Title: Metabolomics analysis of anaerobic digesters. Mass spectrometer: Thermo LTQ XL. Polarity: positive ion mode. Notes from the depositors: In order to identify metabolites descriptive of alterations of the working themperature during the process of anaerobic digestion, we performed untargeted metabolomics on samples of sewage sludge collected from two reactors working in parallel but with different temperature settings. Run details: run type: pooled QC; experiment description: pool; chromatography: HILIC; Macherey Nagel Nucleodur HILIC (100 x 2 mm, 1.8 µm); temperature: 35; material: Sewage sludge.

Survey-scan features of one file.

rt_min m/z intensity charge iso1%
13.46 166.116 1.5e4 - -
13.46 200.004 1.2e4 - -
13.46 202.056 1.1e4 - -
13.48 268.097 5.6e4 - -
13.48 202.019 1.1e4 - -
13.48 195.122 8.8e3 - -
13.48 507.328 8.5e3 - -
13.49 146.094 3.0e4 - -
13.49 158.985 2.4e4 - -
13.49 141.113 1.4e4 - -
13.52 164.049 2.7e4 - -
13.52 164.128 1.1e4 - -
13.52 122.964 8.6e3 - -
13.53 181.981 1.0e4 - -
13.53 353.908 1.0e4 - -
13.55 154.977 9.5e3 - -
13.56 105.042 2.9e4 - -
13.56 114.091 2.6e4 - -
13.56 98.975 2.6e4 - -
13.59 200.004 1.3e4 - -
13.61 105.042 1.8e4 - -
13.61 324.061 1.4e4 - -
13.61 463.302 1.1e4 - -
13.61 158.153 9.8e3 - -
13.61 90.526 8.7e3 - -
13.62 164.096 2.1e4 - -
13.62 282.013 1.4e4 - -
13.62 163.133 1.3e4 - -
13.62 81.520 1.3e4 - -
13.62 158.987 1.0e4 - -
13.62 196.901 9.8e3 - -
13.62 186.043 9.5e3 - -
13.64 88.075 2.6e5 - -
13.64 104.992 8.3e4 - -
13.64 286.120 3.9e4 - -
13.64 217.012 1.1e4 - -
13.64 77.071 9.9e3 - -
13.65 81.988 3.0e4 - -
13.65 202.056 1.2e4 - -
13.67 356.940 9.5e3 - -
13.68 192.052 2.0e4 - -
13.68 159.999 1.2e4 - -
13.70 199.001 3.2e5 - -
13.70 200.996 1.1e5 - -
13.70 164.080 2.4e4 - -
13.70 200.019 2.2e4 - -
13.70 200.014 9.2e3 - -
13.70 274.188 8.6e3 - -
13.70 294.965 8.3e3 - -
13.71 175.001 5.9e4 - -
13.71 98.975 3.4e4 - -
13.71 176.996 2.7e4 - -
13.71 96.921 1.2e4 - -
13.71 214.925 1.0e4 - -
13.71 239.978 8.6e3 - -
13.73 158.996 3.2e5 - -
13.73 157.974 7.6e4 - -
13.73 240.015 1.5e4 - -
13.73 66.150 1.3e4 - -
13.74 241.528 2.9e4 - -
13.74 260.197 1.5e4 - -
13.74 315.964 1.4e4 - -
13.76 164.107 1.1e5 - -
13.76 291.963 1.7e4 - -
13.76 286.128 1.3e4 - -
13.76 196.904 1.1e4 - -
13.76 200.031 8.6e3 - -
13.77 386.073 9.4e3 - -
13.79 200.028 2.3e4 - -
13.79 354.059 9.6e3 - -
13.80 154.977 1.3e4 - -
13.80 609.175 1.1e4 - -
13.82 286.122 3.0e4 - -
13.82 164.095 1.8e4 - -
13.82 139.990 9.5e3 - -
13.82 269.098 8.8e3 - -
13.83 196.004 1.6e4 - -
13.83 222.152 1.3e4 - -
13.83 89.071 1.0e4 - -
13.85 166.116 2.0e4 - -
13.85 164.090 1.2e4 - -
13.85 200.042 1.1e4 - -
13.85 295.965 9.2e3 - -
13.85 83.060 8.5e3 - -
13.86 325.073 4.9e4 - -
13.86 286.106 3.5e4 - -
13.86 164.080 2.7e4 - -
13.86 200.018 2.0e4 - -
13.86 277.922 1.1e4 - -
13.87 88.075 2.8e5 - -
13.87 326.067 3.4e4 - -
13.87 198.951 1.8e4 - -
13.87 166.116 1.6e4 - -
13.87 402.047 1.2e4 - -
13.87 202.994 1.2e4 - -
13.89 146.099 2.3e4 - -
13.89 105.042 1.7e4 - -
13.89 193.142 1.3e4 - -
13.90 159.970 2.5e4 - -
13.90 315.964 1.5e4 - -
13.90 252.938 1.4e4 - -
13.92 294.895 3.6e4 - -
13.92 352.906 1.0e4 - -
13.93 150.094 2.5e4 - -
13.93 236.945 2.1e4 - -
13.93 200.018 2.1e4 - -
13.93 290.500 1.8e4 - -
13.93 101.071 1.4e4 - -
13.93 211.005 1.1e4 - -
13.95 118.086 1.8e4 - -
13.96 164.107 1.6e5 - -
13.96 286.106 3.7e4 - -
13.96 164.079 3.5e4 - -
13.96 130.157 1.6e4 - -
13.96 109.978 1.6e4 - -
13.96 195.122 1.2e4 - -
13.98 175.001 4.2e4 - -
13.98 256.952 1.1e4 - -
13.99 282.013 1.5e4 - -
14.01 164.140 2.7e4 - -
14.01 158.985 2.2e4 - -
14.01 286.099 1.3e4 - -
14.01 154.977 1.1e4 - -
14.01 129.992 9.4e3 - -
14.04 211.505 4.0e4 - -
14.04 164.127 1.6e4 - -
14.04 164.128 1.0e4 - -
14.04 202.019 9.4e3 - -
14.05 109.978 1.6e4 - -
14.05 324.061 1.4e4 - -
14.05 193.918 1.2e4 - -
14.05 261.130 1.0e4 - -
14.05 191.022 9.4e3 - -
14.07 301.008 8.6e3 - -
14.08 158.996 2.8e5 - -
14.08 98.975 2.4e4 - -
14.08 198.950 1.3e4 - -
14.10 309.099 3.7e4 - -
14.10 99.092 3.2e4 - -
14.10 196.904 1.7e4 - -
14.10 286.130 1.3e4 - -
14.10 200.005 9.9e3 - -
14.10 196.906 8.7e3 - -
14.11 232.018 3.0e4 - -
14.11 196.901 1.5e4 - -
14.11 104.107 1.3e4 - -
14.11 391.285 1.2e4 - -
14.11 77.004 8.3e3 - -
14.13 353.908 1.5e4 - -
14.13 131.117 8.8e3 - -
14.14 237.944 1.4e5 - -
14.14 254.938 4.7e4 - -
14.14 325.073 4.0e4 - -
14.14 268.103 3.7e4 - -
14.14 286.122 3.4e4 - -
14.14 154.977 1.5e4 - -
14.14 352.906 1.5e4 - -
14.14 234.945 1.4e4 - -
14.14 218.996 1.3e4 - -
14.14 315.976 1.1e4 - -
14.14 463.303 1.1e4 - -
14.16 310.093 2.3e4 - -
14.16 118.086 2.2e4 - -
14.16 593.201 1.7e4 - -
14.17 200.018 2.4e4 - -
14.17 296.966 1.8e4 - -
14.17 419.277 1.4e4 - -
14.18 164.106 1.2e5 - -
14.18 171.149 7.1e4 - -
14.18 98.975 2.3e4 - -
14.18 200.018 2.1e4 - -
14.20 194.917 9.6e3 - -
14.21 164.171 2.9e4 - -
14.21 288.117 2.6e4 - -
14.21 164.128 1.0e4 - -
14.23 195.918 1.7e4 - -
14.23 185.045 1.3e4 - -
14.24 158.985 1.9e4 - -
14.24 286.100 1.5e4 - -
14.24 100.112 1.1e4 - -
14.24 147.097 8.9e3 - -
14.26 164.093 1.1e4 - -
14.26 139.990 8.3e3 - -
14.27 286.107 2.9e4 - -
14.27 256.952 9.7e3 - -
14.29 158.996 2.8e5 - -
14.29 142.034 3.8e4 - -
14.29 325.073 3.7e4 - -
14.29 124.024 3.3e4 - -
14.29 175.118 3.0e4 - -
14.29 196.902 1.3e4 - -
14.30 301.008 3.9e4 - -
14.30 203.040 2.4e4 - -
14.30 322.990 2.1e4 - -
14.30 289.113 1.4e4 - -
14.30 164.090 1.1e4 - -
14.30 90.526 9.2e3 - -
14.32 165.116 2.4e4 - -
14.32 303.006 9.0e3 - -
14.33 183.061 2.2e5 1 9
14.33 202.056 7.9e4 - -
14.33 146.093 2.8e4 - -
14.33 225.072 1.8e4 - -
14.33 266.036 1.5e4 - -
14.35 165.050 2.1e5 1 4
14.35 201.072 5.0e4 - -
14.35 186.043 4.7e4 - -
14.35 338.929 2.1e4 - -
14.35 143.018 1.7e4 - -
14.35 252.938 1.5e4 - -
14.35 195.122 1.0e4 - -
14.36 164.123 1.8e4 - -
14.36 352.906 1.2e4 - -
14.38 185.047 2.7e4 - -
14.38 166.051 2.3e4 - -
14.38 368.104 1.8e4 - -
14.38 398.976 1.1e4 - -
14.38 64.015 8.5e3 - -
14.39 185.059 2.5e4 - -
14.39 278.956 1.0e4 - -
14.41 282.013 6.0e4 - -
14.41 99.091 4.6e4 - -
14.41 326.068 3.2e4 - -
14.41 166.112 2.4e4 - -
14.41 300.024 2.0e4 - -
14.41 240.987 1.9e4 - -
14.41 82.026 1.1e4 - -
14.41 65.019 1.1e4 - -
14.42 253.939 3.4e4 - -
14.42 114.091 3.2e4 - -
14.42 158.985 1.6e4 - -
14.42 257.942 1.6e4 - -
14.42 267.172 1.3e4 - -
14.42 295.965 1.2e4 - -
14.42 77.071 1.1e4 - -
14.42 284.011 9.9e3 - -
14.42 176.996 8.3e3 - -
14.44 246.181 1.5e4 - -
14.44 104.107 1.3e4 - -
14.45 158.996 3.1e5 - -
14.45 104.992 4.7e4 - -
14.45 89.071 1.1e4 - -
14.45 194.917 1.0e4 - -
14.47 286.107 2.9e4 - -
14.47 101.071 1.8e4 - -
14.47 77.004 1.4e4 - -
14.47 289.112 1.1e4 - -
14.47 204.053 9.0e3 - -
14.48 185.046 4.4e4 - -
14.48 325.073 3.7e4 - -
14.48 268.103 2.4e4 - -
14.48 193.143 2.2e4 - -
14.48 81.988 2.0e4 - -
14.48 269.101 1.2e4 - -
14.48 305.157 8.2e3 - -
14.50 200.014 1.2e4 - -
14.51 98.975 4.7e4 - -
14.51 164.141 1.4e4 - -
14.51 194.736 1.1e4 - -
14.51 89.079 9.6e3 - -
14.51 164.081 9.0e3 - -
14.53 104.992 2.3e4 - -
14.54 146.094 2.3e4 - -
14.55 200.018 3.0e4 - -
14.55 185.048 1.1e4 - -
14.57 158.012 2.6e5 - -
14.57 268.097 4.1e4 - -
14.57 98.975 2.9e4 - -
14.58 200.027 4.2e4 - -
14.58 219.037 2.6e4 - -
14.58 247.454 2.3e4 - -
14.58 164.079 2.2e4 - -
14.58 164.125 1.4e4 - -
14.60 201.020 1.5e4 - -
14.60 102.033 1.4e4 - -
14.60 168.122 1.4e4 - -
14.60 463.301 1.1e4 - -
14.60 355.910 8.6e3 - -
14.61 208.558 1.5e4 - -
14.61 260.957 1.1e4 - -
14.63 199.039 3.2e5 1 6
14.63 316.986 2.7e5 1 9
14.63 256.964 2.6e5 - -
14.63 297.991 2.4e5 - -
14.63 338.968 5.4e4 - -
14.63 114.091 3.4e4 - -
14.63 182.031 3.2e4 - -
14.63 81.520 3.1e4 - -
14.63 90.526 2.0e4 - -
14.63 202.019 1.8e4 - -
14.63 307.488 1.6e4 - -
14.63 351.907 1.4e4 - -
14.63 149.117 1.4e4 - -
14.63 358.012 1.4e4 - -
14.63 196.906 1.1e4 - -
14.64 180.978 1.9e5 - -
14.64 183.047 7.6e4 2 14
14.64 384.082 6.3e4 - -
14.64 414.953 6.0e4 - -
14.64 277.477 1.8e4 - -
14.64 262.042 1.7e4 - -
14.64 166.116 1.3e4 - -
14.64 294.929 1.2e4 - -
14.64 61.047 9.3e3 - -
14.66 98.975 5.4e4 - -
14.66 202.027 2.4e4 - -
14.66 146.093 1.9e4 - -
14.66 320.978 1.6e4 - -
14.66 164.126 1.1e4 - -
14.66 89.071 8.8e3 - -
14.66 199.982 8.4e3 - -
14.67 166.107 3.4e5 - -
14.67 123.091 2.2e5 - -
14.67 60.063 2.4e4 - -
14.67 75.099 2.0e4 - -
14.67 474.975 1.6e4 - -
14.67 391.284 1.2e4 - -
14.67 164.131 1.1e4 - -
14.67 107.031 1.1e4 - -
14.69 130.492 5.4e4 - -
14.69 377.007 2.7e4 - -
14.69 218.996 2.4e4 - -
14.69 298.994 2.1e4 - -
14.69 512.895 1.5e4 - -
14.69 193.143 1.5e4 - -
14.69 164.128 1.1e4 - -
14.70 201.026 2.1e5 - -
14.70 204.016 5.9e4 - -
14.70 66.150 1.2e4 - -
14.70 129.992 1.0e4 - -
14.70 164.088 9.1e3 - -
14.70 482.050 8.2e3 - -
14.72 196.952 2.2e5 - -
14.72 260.044 9.5e4 - -
14.72 290.500 1.9e4 - -
14.72 200.036 1.1e4 - -
14.73 200.026 5.6e4 - -
14.73 286.107 2.7e4 - -
14.73 164.140 2.3e4 - -
14.73 326.449 2.0e4 - -
14.73 290.512 1.5e4 - -
14.73 356.472 1.3e4 - -
14.73 143.994 1.2e4 - -
14.73 289.114 1.0e4 - -
14.75 192.544 2.0e4 - -
14.75 100.112 1.2e4 - -
14.75 354.059 1.2e4 - -
14.75 243.287 1.1e4 - -
14.75 296.966 1.1e4 - -
14.75 267.172 1.1e4 - -
14.76 241.049 3.5e4 - -
14.76 81.520 3.5e4 - -
14.76 147.112 2.1e4 - -
14.76 320.523 1.9e4 - -
14.76 200.032 1.9e4 - -
14.76 572.943 1.1e4 - -
14.76 436.910 1.1e4 - -
14.78 325.072 3.6e4 - -
14.78 200.029 2.5e4 - -
14.78 324.061 2.2e4 - -
14.78 101.071 1.6e4 - -
14.78 352.906 1.3e4 - -
14.78 199.941 1.0e4 - -
14.79 241.528 5.3e4 - -
14.79 98.975 4.9e4 - -
14.79 102.034 1.3e4 - -
14.79 196.903 1.3e4 - -
14.79 177.007 1.2e4 - -
14.79 61.047 1.0e4 - -
14.79 200.063 8.5e3 - -
14.81 200.105 1.0e4 - -
14.82 256.973 5.0e4 - -
14.82 124.086 4.8e4 - -
14.82 220.021 3.4e4 - -
14.82 166.113 2.8e4 - -
14.82 326.068 2.7e4 - -
14.82 208.558 2.4e4 - -
14.82 158.985 2.4e4 - -
14.82 326.449 1.6e4 - -
14.82 193.918 1.2e4 - -
14.82 239.106 1.2e4 - -
14.83 316.001 4.2e4 - -
14.83 256.947 1.8e4 - -
14.83 240.015 1.5e4 - -
14.83 89.071 9.2e3 - -
14.85 217.049 4.6e4 - -
14.85 104.992 2.4e4 - -
14.85 192.052 2.0e4 - -
14.86 354.941 3.6e4 - -
14.86 141.113 2.0e4 - -
14.88 200.019 4.8e4 - -
14.88 305.087 4.0e4 - -
14.88 146.094 3.5e4 - -
14.88 98.975 3.5e4 - -
14.88 309.098 2.4e4 - -
14.88 286.106 2.4e4 - -
14.88 200.014 2.0e4 - -
14.88 237.979 1.5e4 - -
14.88 186.043 1.3e4 - -
14.88 158.002 1.2e4 - -
